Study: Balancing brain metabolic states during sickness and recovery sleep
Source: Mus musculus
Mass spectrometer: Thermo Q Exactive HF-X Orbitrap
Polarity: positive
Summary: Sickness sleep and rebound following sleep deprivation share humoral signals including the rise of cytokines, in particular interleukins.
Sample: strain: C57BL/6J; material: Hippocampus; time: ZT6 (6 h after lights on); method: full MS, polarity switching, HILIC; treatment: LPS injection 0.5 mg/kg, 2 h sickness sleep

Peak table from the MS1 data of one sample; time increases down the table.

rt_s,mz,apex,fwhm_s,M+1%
163,114.1025,6.9e5,6,-
163,169.1083,5.1e5,26,-
163,203.1037,4.9e5,15,-
163,216.1243,3.2e5,18,-
163,172.0716,3.2e5,17,-
163,183.1240,3.2e5,20,-
164,102.0913,4.3e6,4,-
164,202.1567,1.3e6,12,-
164,123.0443,1.2e6,16,-
164,124.0756,3.9e5,8,-
164,332.1850,2.9e5,33,-
165,202.2016,7.6e5,4,-
165,191.0855,4.1e5,25,-
166,572.4876,3.9e5,36,-
166,356.2870,3.7e5,40,-
166,328.2558,3.6e5,44,-
168,102.0913,5.4e6,4,-
168,99.0552,5.2e6,4,4
168,110.0712,5.0e6,17,-
168,126.1025,4.7e6,20,-
168,97.0760,4.6e6,11,6
168,101.0709,4.2e6,16,-
168,151.0978,4.1e6,10,-
168,122.0713,4.0e6,12,-
168,74.0599,3.7e6,13,-
168,101.0345,3.5e6,4,-
168,165.1134,3.2e6,22,-
168,113.0708,2.8e6,4,-
168,136.0869,2.6e6,20,-
168,137.0821,2.6e6,11,-
168,111.0916,2.6e6,17,-
168,163.0977,2.5e6,21,-
168,153.1134,2.3e6,16,-
168,140.0818,2.2e6,7,-
168,84.0556,2.1e6,8,-
168,149.0822,2.1e6,18,-
168,81.0447,2.0e6,4,-
168,125.0821,1.9e6,21,-
168,138.1025,1.8e6,18,10
168,176.0930,1.7e6,10,-
168,139.0977,1.4e6,21,-
168,109.0760,1.2e6,16,-
168,95.0603,1.2e6,19,-
168,192.1242,1.2e6,16,-
168,115.0501,1.1e6,4,-
168,115.0865,1.1e6,20,-
168,124.0885,1.1e6,4,-
168,100.0630,1.1e6,6,-
168,76.0392,9.8e5,7,-
168,142.0975,9.8e5,20,-
168,164.0930,9.4e5,15,-
168,154.0974,8.3e5,19,-
168,138.0662,8.3e5,6,-
168,87.0553,7.5e5,22,-
168,150.1025,7.5e5,10,-
168,126.0661,7.4e5,10,-
168,148.0868,7.2e5,13,-
168,117.0658,7.2e5,15,-
168,181.1082,7.1e5,10,-
168,175.0978,6.8e5,16,-
168,152.0818,6.7e5,19,-
168,140.1182,6.4e5,15,-
168,135.0664,5.7e5,18,-
168,165.0770,5.5e5,15,-
168,155.1290,5.4e5,18,-
168,134.0712,5.2e5,11,-
168,70.0651,4.7e5,10,-
168,100.0868,4.6e5,19,-
168,206.1035,4.6e5,18,-
168,144.0767,4.5e5,10,-
168,153.0770,3.7e5,15,-
168,96.0556,3.3e5,15,-
168,156.0767,3.3e5,18,-
168,169.1223,3.2e5,67,-
168,129.0658,3.1e5,24,-
168,86.0838,3.1e5,11,-
169,166.0974,3.3e6,25,-
169,136.0215,1.8e6,74,-
169,190.1086,1.4e6,7,-
169,161.0821,9.9e5,16,-
169,94.0651,8.0e5,44,-
169,188.0930,7.8e5,13,-
169,107.0603,5.9e5,8,-
169,179.1290,5.5e5,18,-
169,239.1484,5.0e5,37,-
169,194.1036,4.7e5,16,-
169,168.1230,4.7e5,22,-
169,120.0556,4.5e5,10,-
169,123.0915,4.4e5,18,-
169,142.0611,4.3e5,6,-
169,130.0611,4.3e5,9,-
169,527.2957,4.3e5,13,-
169,355.0695,4.2e5,8,-
169,189.1134,4.0e5,12,-
169,174.0774,3.7e5,11,-
169,141.0770,3.6e5,15,-
169,121.0760,3.6e5,13,-
169,162.1025,3.3e5,12,-
169,262.1434,3.3e5,17,-
169,214.1084,3.2e5,16,-
169,128.0705,2.9e5,29,-
170,129.1102,1.4e6,30,-
170,128.0454,6.5e5,35,-
170,180.1593,4.0e5,132,-
172,130.0974,4.3e5,19,-
172,168.1131,3.1e5,17,-
173,102.0913,6.3e6,4,-
173,207.1239,1.7e6,34,16
173,526.2921,1.5e6,15,-
173,438.2973,4.0e5,4,-
173,129.1022,3.6e5,20,-
173,192.0687,3.3e5,8,-
173,256.1751,3.3e5,18,-
173,902.8158,3.0e5,49,-
173,300.2013,3.0e5,25,-
174,132.1018,4.1e6,13,7
174,502.2919,1.2e6,8,35
174,480.3077,1.1e6,6,-
174,195.1225,9.5e5,35,-
174,426.3571,8.8e5,9,32
174,647.4579,5.9e5,22,-
174,208.1078,5.5e5,21,-
174,89.0709,5.4e5,20,-
174,464.3129,4.2e5,12,-
174,112.0756,3.2e5,17,-
175,151.0978,3.3e6,9,-
175,210.0793,2.9e6,3,-
175,73.0760,2.2e6,22,-
175,87.0916,2.0e6,7,-
175,103.0865,1.3e6,20,-
175,193.1334,9.2e5,28,-
175,114.1025,7.2e5,10,-
175,111.0552,6.1e5,27,-
175,568.3390,5.8e5,7,-
175,225.1344,5.1e5,6,-
175,482.3233,4.8e5,9,-
176,130.0862,5.1e6,9,-
176,544.3390,2.8e6,6,-
176,106.0862,2.5e6,6,-
176,400.3414,2.4e6,7,-
176,398.3254,1.8e6,6,-
176,454.2920,1.8e6,6,-
176,178.1086,1.7e6,15,-
176,227.1276,1.1e6,6,-
176,230.1398,9.0e5,35,-
176,313.1752,8.1e5,24,-
176,201.3448,7.5e5,6,-
176,81.0698,7.5e5,9,-
176,194.1397,5.5e5,9,-
176,244.2267,4.5e5,7,-
177,80.0494,4.2e6,4,-
177,372.3101,3.5e6,4,-
177,148.0424,3.4e6,4,-
177,310.1771,3.1e6,6,-
177,219.1340,3.1e6,4,-
177,176.0375,3.0e6,7,-
177,97.0395,3.0e6,4,-
177,203.0182,2.3e6,4,-
177,201.3468,2.3e6,3,-
177,96.0443,2.3e6,6,-
177,85.0646,2.2e6,4,-
177,146.1174,2.2e6,7,-
177,184.1695,1.8e6,4,-
177,187.0965,1.8e6,7,-
177,520.3388,1.7e6,4,-
177,119.0602,1.7e6,6,-
177,97.0636,1.5e6,6,-
177,179.0925,1.3e6,8,-
177,245.1494,1.1e6,12,-
177,115.0946,1.1e6,150,-
177,374.1928,1.1e6,4,-
177,215.1641,1.1e6,11,-
177,167.0926,1.1e6,12,-
177,231.1232,1.0e6,7,-
177,228.1228,9.8e5,4,-
177,488.1410,9.5e5,3,-
177,110.0599,9.2e5,7,-
177,229.1190,8.7e5,8,-
177,246.1867,7.5e5,6,-
177,136.0757,7.5e5,8,-
177,200.1655,7.5e5,7,-
177,186.1488,7.3e5,7,-
177,107.0702,7.1e5,326,-
177,108.0555,6.6e5,9,-
177,156.1380,6.6e5,4,-
177,122.6592,6.4e5,7,-
177,116.0817,5.3e5,8,-
178,177.0868,3.5e6,7,-
178,296.0985,3.0e6,3,-
178,159.0763,2.8e6,7,-
178,138.0340,2.7e6,7,-
178,154.0497,2.6e6,3,-
178,147.0763,2.5e6,6,-
178,127.0501,2.1e6,3,-
178,472.2104,1.9e6,3,-
178,474.2260,1.6e6,3,-
178,164.0818,1.2e6,7,-
178,170.1174,1.1e6,6,-
178,310.2219,1.1e6,4,-
178,227.1025,8.1e5,9,-
178,172.0967,8.0e5,12,-
178,204.1234,7.8e5,7,-
178,147.0651,6.6e5,6,-
178,95.0854,6.2e5,9,-
178,142.1224,5.0e5,9,-
178,118.0650,4.9e5,8,-
178,280.1620,4.7e5,8,-
178,169.0858,3.6e5,10,-
178,183.0876,3.6e5,19,-
179,434.1948,4.1e6,7,19
179,88.0215,2.4e6,8,-
179,476.2053,8.5e5,3,-
179,193.1084,7.9e5,8,-
179,308.0907,6.2e5,4,-
181,260.1853,2.3e6,6,-
181,116.0705,1.2e6,9,-
181,151.0979,1.1e6,3,-
181,152.0818,9.8e5,3,-
181,170.0923,4.6e5,6,-
181,191.0928,4.3e5,11,-
181,252.1087,3.3e5,4,-
181,146.0923,3.3e5,6,-
181,130.0975,2.9e5,6,-
182,132.0655,1.2e6,16,-
183,135.1015,3.8e6,24,6
183,191.0484,3.3e6,11,-
183,250.0932,2.4e6,7,11
183,220.1113,4.5e5,7,-
183,212.0889,4.2e5,6,-
184,221.1211,5.6e6,7,-
184,196.1179,2.0e6,7,-
184,90.0549,4.4e5,22,-
185,423.1822,6.3e5,54,-
185,212.0699,3.3e5,15,-
185,315.1580,3.0e5,48,-
187,194.0845,4.8e6,29,-
187,85.0760,8.8e5,4,-
187,202.1756,5.4e5,7,-
187,545.4598,3.9e5,112,-
187,142.0863,2.9e5,19,-
188,220.1115,5.6e5,17,-
188,220.1127,4.6e5,15,-
188,212.0891,4.2e5,35,-
188,220.0911,3.8e5,15,-
188,102.0549,3.4e5,16,-
190,202.1074,2.8e6,22,9
190,74.0600,1.1e6,56,-
190,242.0996,8.9e5,19,-
190,240.0712,4.8e5,19,-
190,324.0911,3.3e5,21,-
190,141.0909,3.1e5,71,-
191,184.0968,1.3e6,20,-
191,203.1024,3.8e5,20,-
192,323.1808,3.3e5,17,-
193,124.0967,1.7e6,68,-
193,126.0219,4.9e5,13,-
194,168.0324,5.6e5,16,-
194,246.1141,5.2e5,24,-
194,220.1439,4.1e5,13,-
194,212.1197,3.5e5,12,-
195,123.0664,3.4e5,7,-
195,179.0927,3.0e5,16,-
196,112.0869,1.5e6,7,-
196,85.0760,1.2e6,3,-
196,126.1025,6.8e5,9,-
196,151.0979,6.6e5,7,-
197,355.1593,1.2e6,11,17
197,111.0916,4.5e5,9,-
197,138.1025,3.0e5,9,-
199,246.1698,3.7e6,15,11
199,337.1488,1.6e6,11,15
199,122.0811,1.5e6,56,-
199,219.0862,5.2e5,12,-
199,252.1089,3.1e5,10,-
199,372.1859,3.1e5,11,-
202,212.0702,3.0e5,15,-
202,99.0440,2.8e5,17,-
203,118.0862,6.3e6,19,-
203,171.0763,1.2e6,34,-
204,85.0760,2.2e6,4,-
204,113.0345,1.3e6,11,-
204,103.0866,7.3e5,6,-
204,101.0346,3.9e5,10,-
206,172.2059,1.6e6,13,9
206,150.1124,6.6e5,38,-
206,320.2427,3.7e5,19,-
206,206.0845,2.9e5,39,-
210,85.0760,1.4e6,4,-
210,103.0865,4.3e5,9,-
213,212.0702,3.0e5,13,-
214,162.0760,1.2e6,27,7
214,85.0760,6.5e5,4,-
215,239.1387,4.5e6,85,-
217,144.0655,5.7e5,28,-
218,432.1793,3.6e5,21,-
218,120.0655,2.9e5,33,-
219,180.0324,1.2e6,11,-
220,85.0760,1.8e6,4,-
220,112.0868,9.7e5,4,-
220,245.1493,7.1e5,24,-
220,127.0753,3.8e5,58,-
221,112.0505,4.6e5,17,-
222,253.1278,4.3e5,16,-
223,212.0891,4.5e5,28,-
224,85.0759,1.9e6,4,-
227,132.0654,9.4e5,16,-
227,212.0699,3.3e5,16,-
228,67.0247,1.1e6,8,-
229,98.0712,2.2e6,4,-
229,140.0817,1.6e6,4,-
229,84.0556,1.2e6,4,-
229,122.0712,1.0e6,4,-
229,112.0868,8.8e5,6,-
229,110.0712,8.8e5,4,-
229,137.0821,8.6e5,4,-
229,179.0926,8.4e5,6,-
229,123.0664,7.1e5,4,-
229,165.0770,6.1e5,6,-
229,152.0817,5.6e5,6,-
229,138.0661,5.6e5,4,-
229,149.0821,5.1e5,4,-
229,126.0661,5.1e5,4,-
229,97.0760,4.2e5,6,-
229,156.0767,4.1e5,7,-
229,128.0817,4.1e5,4,-
229,158.0811,4.0e5,37,-
229,170.0923,3.9e5,9,-
229,151.0978,3.8e5,3,-
229,167.0926,3.8e5,4,-
229,154.0974,3.7e5,4,-
229,163.0978,3.5e5,4,-
229,117.0657,3.4e5,4,-
229,129.0657,3.1e5,9,-
229,153.0770,3.0e5,4,-
229,191.0925,3.0e5,7,-
230,135.1015,3.6e6,58,-
230,85.0759,3.4e6,5,-
230,99.0552,1.1e6,8,-
230,103.0865,1.0e6,3,-
230,276.1954,4.5e5,112,-
230,126.1024,3.9e5,10,-
230,81.0446,3.0e5,7,-
231,118.0861,4.4e6,53,-
231,269.1009,2.7e6,8,-
233,268.1370,1.1e6,7,-
233,190.0498,7.8e5,58,-
233,159.0763,3.1e5,20,-
234,125.0709,4.8e6,49,-
236,139.0501,3.0e6,13,-
236,67.2753,6.8e5,9,-
236,119.0351,6.7e5,7,-
236,212.0895,4.3e5,31,-
236,208.1078,3.9e5,61,-
236,383.3149,3.8e5,72,-
237,241.0580,4.0e5,13,-
238,268.0894,1.5e6,13,-
238,155.1066,3.5e5,72,-
238,269.0726,3.3e5,6,-
239,268.1298,9.9e5,7,-
239,461.1803,8.3e5,21,-
239,268.1820,6.5e5,12,-
239,293.1037,5.2e5,20,-
239,146.9803,4.3e5,98,-
239,249.1845,3.5e5,98,-
240,141.0657,5.5e6,9,9
240,663.4526,4.4e5,63,-
240,178.0716,3.3e5,19,-
241,372.0771,1.3e6,27,-
241,95.0603,7.9e5,20,-
241,212.0989,6.8e5,9,-
241,542.1896,4.4e5,13,-
241,295.1033,4.0e5,11,-
241,163.0752,3.8e5,91,-
241,213.0946,3.7e5,74,-
241,572.4877,2.9e5,111,-
242,268.1388,4.7e6,10,11
242,268.1145,2.9e6,9,12
242,543.1856,1.5e6,13,-
242,136.0650,1.1e6,9,-
242,136.0482,1.1e6,4,-
242,67.2752,9.5e5,3,-
242,136.0563,4.7e5,8,-
242,122.0963,3.6e5,71,-
242,213.1132,3.1e5,26,-
243,119.0351,2.1e6,13,-
243,272.0961,1.6e6,13,28
243,212.1193,3.7e5,12,-
243,111.0439,3.3e5,11,-
243,450.0543,3.2e5,15,-
243,160.0616,3.1e5,13,-
243,251.0464,2.9e5,44,-
245,213.0982,5.0e6,93,10
245,137.0587,3.1e6,12,-
245,290.0856,5.5e5,13,-
245,389.0912,4.3e5,22,-
245,489.3972,4.0e5,109,-
245,312.1104,3.8e5,18,-
245,105.0334,3.3e5,18,-
246,194.0844,5.5e6,58,-
246,214.0907,2.6e6,92,-
